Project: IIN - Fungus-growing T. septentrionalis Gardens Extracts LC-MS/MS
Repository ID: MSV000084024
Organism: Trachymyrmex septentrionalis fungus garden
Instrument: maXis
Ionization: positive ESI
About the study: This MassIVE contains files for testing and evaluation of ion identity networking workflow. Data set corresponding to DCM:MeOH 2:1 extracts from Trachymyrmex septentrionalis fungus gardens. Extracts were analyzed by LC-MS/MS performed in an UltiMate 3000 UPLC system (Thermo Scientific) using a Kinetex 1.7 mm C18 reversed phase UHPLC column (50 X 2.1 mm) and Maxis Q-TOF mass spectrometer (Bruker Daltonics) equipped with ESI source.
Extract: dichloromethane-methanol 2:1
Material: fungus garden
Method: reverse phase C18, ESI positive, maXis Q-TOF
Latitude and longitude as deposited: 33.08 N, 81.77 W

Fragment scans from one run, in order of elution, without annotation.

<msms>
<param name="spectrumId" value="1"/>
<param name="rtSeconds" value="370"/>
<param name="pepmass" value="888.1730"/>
<productMz>104.1042 178.1633 205.1407 267.1528 290.9194 323.9911 357.0145 644.0182 717.0522 884.4412</productMz>
<RelativeIntensity>20 17 12 100 13 14 13 22 12 14</RelativeIntensity>
</msms>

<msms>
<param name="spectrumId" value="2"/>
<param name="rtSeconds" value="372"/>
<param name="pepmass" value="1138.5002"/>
<productMz>104.1064 159.1262 185.1250 200.8943 275.1433 673.3668 841.6802 931.9622 1078.4833 1138.5156</productMz>
<RelativeIntensity>31 17 17 24 18 21 17 15 15 100</RelativeIntensity>
</msms>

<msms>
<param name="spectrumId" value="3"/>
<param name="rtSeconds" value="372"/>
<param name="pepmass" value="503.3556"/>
<productMz>164.1046 185.1309 210.9579 261.9478 268.9499 276.1245 289.1879 372.9604 483.0407 503.3579</productMz>
<RelativeIntensity>7 6 7 9 7 8 9 10 11 100</RelativeIntensity>
</msms>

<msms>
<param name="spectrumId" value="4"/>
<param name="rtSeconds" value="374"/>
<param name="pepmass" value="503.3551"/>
<productMz>107.0937 122.1055 162.9246 236.9437 280.1682 287.0623 300.1461 374.0725 486.3497 503.3555</productMz>
<RelativeIntensity>14 14 17 14 14 21 13 13 15 100</RelativeIntensity>
</msms>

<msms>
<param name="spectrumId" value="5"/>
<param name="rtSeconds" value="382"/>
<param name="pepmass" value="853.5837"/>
<productMz>274.9779 277.1631 283.0128 293.2126 310.7863 472.2685 575.5186 576.5071 622.0309 853.5848</productMz>
<RelativeIntensity>4 6 4 5 4 5 4 6 6 100</RelativeIntensity>
</msms>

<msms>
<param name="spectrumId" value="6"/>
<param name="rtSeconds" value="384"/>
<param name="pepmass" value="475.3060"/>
<productMz>135.0643 159.1130 177.0918 179.1067 189.1250 215.0970 215.1423 303.2194 315.1914 339.1810</productMz>
<RelativeIntensity>16 24 29 100 17 17 49 21 17 24</RelativeIntensity>
</msms>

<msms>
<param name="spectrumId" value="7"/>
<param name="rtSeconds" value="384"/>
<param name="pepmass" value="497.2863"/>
<productMz>184.0729 195.1516 208.1338 217.9512 325.2160 371.2164 372.2197 414.3230 415.1212 497.2900</productMz>
<RelativeIntensity>31 15 13 12 29 55 35 14 13 100</RelativeIntensity>
</msms>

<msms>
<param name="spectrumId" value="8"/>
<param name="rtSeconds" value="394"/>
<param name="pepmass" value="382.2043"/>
<productMz>115.9618 155.0140 156.0664 191.1411 192.1495 210.0502 247.1463 324.1969 379.2021 379.9754</productMz>
<RelativeIntensity>16 30 15 100 18 15 23 16 20 15</RelativeIntensity>
</msms>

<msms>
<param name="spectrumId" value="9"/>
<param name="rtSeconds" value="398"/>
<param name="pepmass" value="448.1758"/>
<productMz>149.1239 159.1160 173.1325 255.1755 255.2085 269.1909 316.2356 404.1913 405.1876 448.1763</productMz>
<RelativeIntensity>15 12 52 10 13 17 13 72 19 100</RelativeIntensity>
</msms>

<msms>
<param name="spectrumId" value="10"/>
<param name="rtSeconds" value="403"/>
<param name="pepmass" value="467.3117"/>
<productMz>138.9624 147.1192 149.0310 177.1612 197.1341 285.1883 393.1930 396.2473 411.2005 467.3113</productMz>
<RelativeIntensity>15 16 21 19 17 15 18 20 17 100</RelativeIntensity>
</msms>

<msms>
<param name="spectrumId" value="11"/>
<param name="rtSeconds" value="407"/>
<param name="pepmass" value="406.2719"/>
<productMz>104.1068 136.0796 161.0889 162.0988 191.1426 192.1461 223.1127 239.1426 334.1522 371.1145</productMz>
<RelativeIntensity>10 17 14 11 100 22 14 81 12 12</RelativeIntensity>
</msms>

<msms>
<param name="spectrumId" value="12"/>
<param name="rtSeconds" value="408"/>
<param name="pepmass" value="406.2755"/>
<productMz>146.1151 157.0731 161.0985 163.0967 191.1436 191.1878 192.1529 239.1409 240.1487 252.8753</productMz>
<RelativeIntensity>14 18 14 15 100 14 19 41 19 16</RelativeIntensity>
</msms>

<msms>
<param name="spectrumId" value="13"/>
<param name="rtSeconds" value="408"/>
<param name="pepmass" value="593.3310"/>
<productMz>124.9195 139.0041 166.0886 174.0899 189.0497 330.1309 351.1557 388.6963 490.1626 593.3288</productMz>
<RelativeIntensity>20 23 24 14 20 16 15 18 15 100</RelativeIntensity>
</msms>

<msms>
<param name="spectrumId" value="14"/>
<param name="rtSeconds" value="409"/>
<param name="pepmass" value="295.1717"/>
<productMz>104.8608 105.0691 133.0636 134.0649 135.0787 151.0790 165.0342 216.0020 254.0590 282.1080</productMz>
<RelativeIntensity>20 100 47 35 45 23 68 20 20 17</RelativeIntensity>
</msms>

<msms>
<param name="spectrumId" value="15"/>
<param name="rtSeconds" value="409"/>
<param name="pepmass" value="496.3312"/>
<productMz>165.0378 175.1385 184.0795 276.1568 323.2295 331.1940 333.1801 371.2484 415.2676 496.3271</productMz>
<RelativeIntensity>11 17 11 12 11 11 11 15 13 100</RelativeIntensity>
</msms>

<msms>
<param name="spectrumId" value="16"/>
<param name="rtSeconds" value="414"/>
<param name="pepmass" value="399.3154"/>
<productMz>121.0991 178.1661 181.0426 197.1250 225.1190 247.9756 320.1847 321.2305 357.1435 369.3703</productMz>
<RelativeIntensity>83 82 60 72 69 77 60 65 100 69</RelativeIntensity>
</msms>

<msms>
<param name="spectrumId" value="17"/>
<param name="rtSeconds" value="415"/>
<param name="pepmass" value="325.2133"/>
<productMz>148.0901 167.9697 186.2212 254.0903 281.1641 289.1819 300.1060 316.1388 317.8477 325.2125</productMz>
<RelativeIntensity>41 37 97 52 38 25 29 22 15 100</RelativeIntensity>
</msms>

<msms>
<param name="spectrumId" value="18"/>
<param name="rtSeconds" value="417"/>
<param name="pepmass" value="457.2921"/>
<productMz>106.0656 121.0680 179.1031 202.1287 208.1300 209.1153 228.1876 308.1635 359.1898 457.2959</productMz>
<RelativeIntensity>20 19 72 25 26 19 19 20 40 100</RelativeIntensity>
</msms>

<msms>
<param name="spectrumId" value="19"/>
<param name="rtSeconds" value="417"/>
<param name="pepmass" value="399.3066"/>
<productMz>133.9685 147.0401 184.0550 253.1905 264.9891 309.2697 337.2047 341.1787 357.1442 399.3105</productMz>
<RelativeIntensity>5 5 5 5 5 6 5 10 5 100</RelativeIntensity>
</msms>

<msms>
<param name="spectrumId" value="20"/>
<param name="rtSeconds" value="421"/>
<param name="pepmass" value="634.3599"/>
<productMz>111.1171 133.0975 139.9816 179.0766 209.1185 303.0982 481.2826 514.3164 574.3323 634.3608</productMz>
<RelativeIntensity>16 15 14 20 15 22 15 16 18 100</RelativeIntensity>
</msms>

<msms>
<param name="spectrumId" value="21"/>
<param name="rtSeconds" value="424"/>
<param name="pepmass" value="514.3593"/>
<productMz>117.0904 157.1177 175.1282 233.1806 313.1830 331.2083 389.2519 447.2902 505.3416 512.3110</productMz>
<RelativeIntensity>53 21 21 23 19 39 62 100 29 18</RelativeIntensity>
</msms>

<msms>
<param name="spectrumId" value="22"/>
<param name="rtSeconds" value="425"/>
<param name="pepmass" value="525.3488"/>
<productMz>117.0881 175.1307 177.1194 194.1107 223.1281 358.1780 359.1908 389.2523 447.2878 525.3511</productMz>
<RelativeIntensity>3 3 3 3 3 3 3 4 4 100</RelativeIntensity>
</msms>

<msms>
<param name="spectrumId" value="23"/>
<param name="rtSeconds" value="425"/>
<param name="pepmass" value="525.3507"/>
<productMz>165.0844 174.1330 189.1260 267.0906 389.2605 390.2506 409.2773 447.2964 505.3274 525.3502</productMz>
<RelativeIntensity>5 5 4 4 11 9 4 9 13 100</RelativeIntensity>
</msms>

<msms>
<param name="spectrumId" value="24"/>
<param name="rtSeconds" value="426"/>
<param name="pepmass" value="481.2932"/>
<productMz>133.1017 149.0608 167.9958 189.0551 310.2312 339.2914 355.2214 356.2245 369.2052 481.2886</productMz>
<RelativeIntensity>5 8 6 7 6 6 71 10 7 100</RelativeIntensity>
</msms>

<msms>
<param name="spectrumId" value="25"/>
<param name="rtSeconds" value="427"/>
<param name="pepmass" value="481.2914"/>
<productMz>99.0434 149.1319 180.1364 185.1195 228.1515 299.2322 355.2231 356.2317 357.2293 481.2906</productMz>
<RelativeIntensity>10 6 7 6 7 6 100 26 13 99</RelativeIntensity>
</msms>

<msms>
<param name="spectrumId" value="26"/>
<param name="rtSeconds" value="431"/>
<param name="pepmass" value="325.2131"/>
<productMz>162.0843 166.0460 173.0213 175.1066 213.1482 226.1645 240.1539 265.2034 298.8833 325.2095</productMz>
<RelativeIntensity>13 10 6 13 9 10 10 13 9 100</RelativeIntensity>
</msms>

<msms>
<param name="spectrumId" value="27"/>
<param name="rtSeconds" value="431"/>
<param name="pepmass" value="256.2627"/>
<productMz>102.0897 103.0944 109.1032 121.0994 133.1000 137.0799 187.1495 187.1956 217.0954 256.2602</productMz>
<RelativeIntensity>13 9 9 11 9 9 11 8 8 100</RelativeIntensity>
</msms>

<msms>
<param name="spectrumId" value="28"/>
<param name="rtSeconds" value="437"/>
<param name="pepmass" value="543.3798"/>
<productMz>175.1305 233.1741 313.1997 314.2056 357.1924 371.2452 389.2501 447.2983 503.3181 505.3360</productMz>
<RelativeIntensity>33 34 29 24 23 27 63 100 26 55</RelativeIntensity>
</msms>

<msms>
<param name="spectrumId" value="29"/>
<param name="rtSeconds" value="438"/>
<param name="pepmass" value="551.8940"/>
<productMz>175.1356 291.2149 311.2909 332.2138 372.2621 389.2497 430.2958 435.7283 447.3090 505.3122</productMz>
<RelativeIntensity>43 49 48 47 42 100 42 45 61 57</RelativeIntensity>
</msms>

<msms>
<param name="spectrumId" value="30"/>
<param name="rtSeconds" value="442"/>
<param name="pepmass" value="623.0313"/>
<productMz>393.9704 413.9778 415.9731 455.9886 475.9917 477.9882 540.0047 541.0145 558.0145 623.0306</productMz>
<RelativeIntensity>18 9 13 9 17 32 92 11 30 100</RelativeIntensity>
</msms>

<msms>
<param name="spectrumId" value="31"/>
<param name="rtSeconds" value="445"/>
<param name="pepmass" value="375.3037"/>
<productMz>157.0999 183.1172 210.1446 242.1525 249.1616 250.1683 334.1691 335.1591 335.1846 375.3075</productMz>
<RelativeIntensity>20 28 20 19 33 34 37 26 22 100</RelativeIntensity>
</msms>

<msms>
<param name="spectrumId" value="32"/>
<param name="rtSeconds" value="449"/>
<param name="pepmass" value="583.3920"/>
<productMz>116.0720 289.0234 333.1649 377.2125 429.2785 447.3036 468.2934 505.3345 506.3348 583.3928</productMz>
<RelativeIntensity>3 3 3 3 4 7 3 7 3 100</RelativeIntensity>
</msms>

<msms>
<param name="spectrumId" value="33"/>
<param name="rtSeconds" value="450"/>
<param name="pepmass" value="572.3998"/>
<productMz>117.0886 175.1286 331.2084 389.2518 390.2507 447.2919 448.2947 505.3305 505.3658 563.3774</productMz>
<RelativeIntensity>100 24 22 63 28 65 26 44 24 34</RelativeIntensity>
</msms>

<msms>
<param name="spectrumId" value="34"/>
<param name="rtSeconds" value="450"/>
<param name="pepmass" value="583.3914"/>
<productMz>117.0927 233.1751 250.1416 331.2070 389.2519 447.2961 503.3188 558.0209 581.2646 583.3904</productMz>
<RelativeIntensity>3 4 3 4 5 5 3 5 3 100</RelativeIntensity>
</msms>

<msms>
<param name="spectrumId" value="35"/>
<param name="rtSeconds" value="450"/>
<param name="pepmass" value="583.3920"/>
<productMz>175.1314 186.1166 313.1918 327.1103 389.2557 447.2903 448.3129 505.3347 563.3678 583.3886</productMz>
<RelativeIntensity>4 3 6 3 6 5 3 6 4 100</RelativeIntensity>
</msms>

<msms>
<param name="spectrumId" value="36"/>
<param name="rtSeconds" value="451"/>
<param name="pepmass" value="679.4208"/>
<productMz>133.0912 144.1143 184.0744 187.1181 195.0345 199.0925 361.1908 621.3585 634.6409 679.4183</productMz>
<RelativeIntensity>10 12 10 10 10 10 10 11 10 100</RelativeIntensity>
</msms>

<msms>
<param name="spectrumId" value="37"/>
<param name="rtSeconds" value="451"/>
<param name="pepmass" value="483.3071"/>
<productMz>113.0589 179.1387 221.0103 321.1221 355.2232 357.2414 358.2414 363.1755 445.7981 483.3056</productMz>
<RelativeIntensity>7 8 8 8 7 80 10 8 7 100</RelativeIntensity>
</msms>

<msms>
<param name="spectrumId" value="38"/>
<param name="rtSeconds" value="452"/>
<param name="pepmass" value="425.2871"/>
<productMz>140.0716 147.1219 173.0951 199.1569 201.1270 217.1237 253.1388 267.1763 287.1687 425.2890</productMz>
<RelativeIntensity>23 26 33 24 28 19 20 20 23 100</RelativeIntensity>
</msms>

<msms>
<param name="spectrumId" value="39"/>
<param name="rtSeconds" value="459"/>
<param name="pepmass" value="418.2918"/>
<productMz>197.0937 206.1197 239.1411 255.1335 260.0183 290.0176 305.1572 306.1630 314.1202 418.2907</productMz>
<RelativeIntensity>26 18 19 16 17 15 15 43 16 100</RelativeIntensity>
</msms>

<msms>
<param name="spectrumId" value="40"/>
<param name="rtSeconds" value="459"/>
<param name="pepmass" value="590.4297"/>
<productMz>108.0823 117.0924 157.1222 262.1463 263.1501 280.1539 281.1435 530.3459 531.3473 588.3646</productMz>
<RelativeIntensity>49 100 44 61 52 61 51 94 73 64</RelativeIntensity>
</msms>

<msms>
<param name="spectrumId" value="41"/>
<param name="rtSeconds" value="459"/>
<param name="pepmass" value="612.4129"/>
<productMz>118.0800 157.1248 308.1489 325.1765 330.2069 333.2256 389.2479 426.3051 447.3109 612.4123</productMz>
<RelativeIntensity>4 4 4 4 4 4 5 4 7 100</RelativeIntensity>
</msms>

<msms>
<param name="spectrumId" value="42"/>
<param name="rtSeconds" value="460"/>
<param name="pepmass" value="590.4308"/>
<productMz>115.0758 117.0896 157.1237 175.1311 233.1723 244.1385 262.1467 280.1205 280.1600 530.3389</productMz>
<RelativeIntensity>20 24 34 22 30 20 28 17 34 100</RelativeIntensity>
</msms>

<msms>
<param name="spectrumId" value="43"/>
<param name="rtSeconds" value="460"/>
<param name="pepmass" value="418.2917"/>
<productMz>135.1185 174.0955 187.0867 222.0817 299.1867 306.1606 326.2372 326.2531 415.3902 418.2878</productMz>
<RelativeIntensity>13 17 14 13 13 12 22 23 16 100</RelativeIntensity>
</msms>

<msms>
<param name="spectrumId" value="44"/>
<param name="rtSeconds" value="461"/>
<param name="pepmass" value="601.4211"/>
<productMz>117.0909 175.1300 313.2005 371.2381 389.2523 409.2713 447.2881 505.3409 543.3758 563.3724</productMz>
<RelativeIntensity>73 36 47 36 66 28 72 100 30 55</RelativeIntensity>
</msms>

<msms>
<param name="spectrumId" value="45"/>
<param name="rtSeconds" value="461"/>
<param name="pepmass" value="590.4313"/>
<productMz>108.0828 115.0743 117.0887 117.1109 157.1255 175.1272 233.1740 280.1599 530.3427 588.4347</productMz>
<RelativeIntensity>66 100 87 77 84 100 86 99 79 57</RelativeIntensity>
</msms>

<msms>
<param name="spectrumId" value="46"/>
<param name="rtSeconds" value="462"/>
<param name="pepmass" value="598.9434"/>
<productMz>117.0895 175.1284 186.1226 331.2082 389.2458 447.2890 448.2924 505.3398 561.3681 563.3789</productMz>
<RelativeIntensity>64 32 33 50 100 72 49 70 30 50</RelativeIntensity>
</msms>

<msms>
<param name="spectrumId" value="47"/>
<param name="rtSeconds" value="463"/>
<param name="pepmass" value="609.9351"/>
<productMz>99.0430 214.1800 273.1859 443.2514 447.2903 496.2433 505.3384 548.3597 607.3527 608.3407</productMz>
<RelativeIntensity>39 39 45 42 57 41 47 45 100 73</RelativeIntensity>
</msms>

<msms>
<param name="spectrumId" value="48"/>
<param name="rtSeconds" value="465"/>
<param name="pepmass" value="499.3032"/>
<productMz>112.0880 115.0123 123.0785 167.9940 175.0742 207.1934 232.0627 337.2227 356.2361 499.3015</productMz>
<RelativeIntensity>8 9 8 8 10 7 8 8 7 100</RelativeIntensity>
</msms>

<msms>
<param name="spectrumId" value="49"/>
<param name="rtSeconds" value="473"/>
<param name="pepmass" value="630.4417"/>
<productMz>117.0917 175.1328 313.1901 331.2109 389.2519 390.2542 447.2932 448.2936 505.3292 563.3751</productMz>
<RelativeIntensity>38 81 43 41 100 49 87 41 61 79</RelativeIntensity>
</msms>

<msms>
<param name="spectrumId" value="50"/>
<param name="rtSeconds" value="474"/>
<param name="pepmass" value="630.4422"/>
<productMz>117.0900 175.1359 233.1720 331.2016 389.2484 447.2937 505.3326 563.3748 564.3798 621.4028</productMz>
<RelativeIntensity>36 49 50 33 100 92 74 67 48 56</RelativeIntensity>
</msms>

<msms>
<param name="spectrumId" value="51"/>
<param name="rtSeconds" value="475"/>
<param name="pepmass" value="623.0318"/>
<productMz>331.9549 393.9717 413.9759 455.9885 475.9946 477.9874 540.0057 541.0079 558.0163 623.0318</productMz>
<RelativeIntensity>15 28 21 26 28 33 100 15 34 97</RelativeIntensity>
</msms>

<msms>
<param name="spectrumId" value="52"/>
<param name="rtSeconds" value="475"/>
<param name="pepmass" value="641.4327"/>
<productMz>127.1689 157.0988 175.1313 188.1055 233.1711 273.1753 313.1968 389.2475 447.2901 641.4338</productMz>
<RelativeIntensity>2 2 2 3 3 2 2 5 4 100</RelativeIntensity>
</msms>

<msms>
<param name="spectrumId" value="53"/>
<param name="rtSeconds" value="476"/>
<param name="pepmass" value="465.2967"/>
<productMz>131.0403 167.0974 191.1111 250.1419 355.2198 357.2377 358.2420 463.2791 463.3304 465.2970</productMz>
<RelativeIntensity>2 2 3 3 4 29 9 4 2 100</RelativeIntensity>
</msms>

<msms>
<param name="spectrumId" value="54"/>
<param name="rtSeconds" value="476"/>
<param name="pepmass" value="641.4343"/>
<productMz>111.0804 175.1323 176.1363 389.2538 390.2482 447.2921 478.2633 505.3306 633.6635 641.4381</productMz>
<RelativeIntensity>4 5 4 9 5 4 4 5 4 100</RelativeIntensity>
</msms>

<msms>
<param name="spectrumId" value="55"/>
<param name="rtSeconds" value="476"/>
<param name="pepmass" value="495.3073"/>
<productMz>140.0688 167.9803 191.1707 355.2250 356.2282 357.2313 463.2549 463.2876 492.1922 495.3068</productMz>
<RelativeIntensity>2 2 2 42 12 2 2 2 2 100</RelativeIntensity>
</msms>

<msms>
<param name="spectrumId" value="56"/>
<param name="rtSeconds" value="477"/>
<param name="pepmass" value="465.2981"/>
<productMz>173.0989 190.1244 209.1188 250.1441 278.1420 357.2451 358.2372 463.2755 463.2995 465.2957</productMz>
<RelativeIntensity>12 19 16 11 14 30 19 13 18 100</RelativeIntensity>
</msms>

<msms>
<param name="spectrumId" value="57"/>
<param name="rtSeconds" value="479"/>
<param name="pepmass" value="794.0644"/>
<productMz>146.9821 184.0726 502.3345 597.4825 599.4999 621.4924 745.4850 746.4715 782.5692 783.5719</productMz>
<RelativeIntensity>11 100 4 5 9 14 8 5 18 11</RelativeIntensity>
</msms>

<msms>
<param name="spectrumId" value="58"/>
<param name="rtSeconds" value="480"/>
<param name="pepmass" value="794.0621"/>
<productMz>146.9839 184.0719 185.0766 491.3547 599.5043 621.4875 745.4733 782.5660 783.5752 791.4772</productMz>
<RelativeIntensity>4 100 10 4 11 5 7 13 10 5</RelativeIntensity>
</msms>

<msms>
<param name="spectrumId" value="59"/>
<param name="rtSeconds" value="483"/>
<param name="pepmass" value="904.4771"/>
<productMz>146.9794 303.9861 304.9794 305.9332 305.9808 306.9825 307.9866 519.1831 636.4778 904.4879</productMz>
<RelativeIntensity>7 5 5 7 100 17 8 5 4 18</RelativeIntensity>
</msms>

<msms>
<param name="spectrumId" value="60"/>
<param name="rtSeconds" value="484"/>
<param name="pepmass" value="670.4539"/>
<productMz>157.1221 175.1294 199.0236 429.2803 447.2891 448.2921 575.4984 622.0341 623.0422 670.4586</productMz>
<RelativeIntensity>3 5 3 4 6 3 5 7 5 100</RelativeIntensity>
</msms>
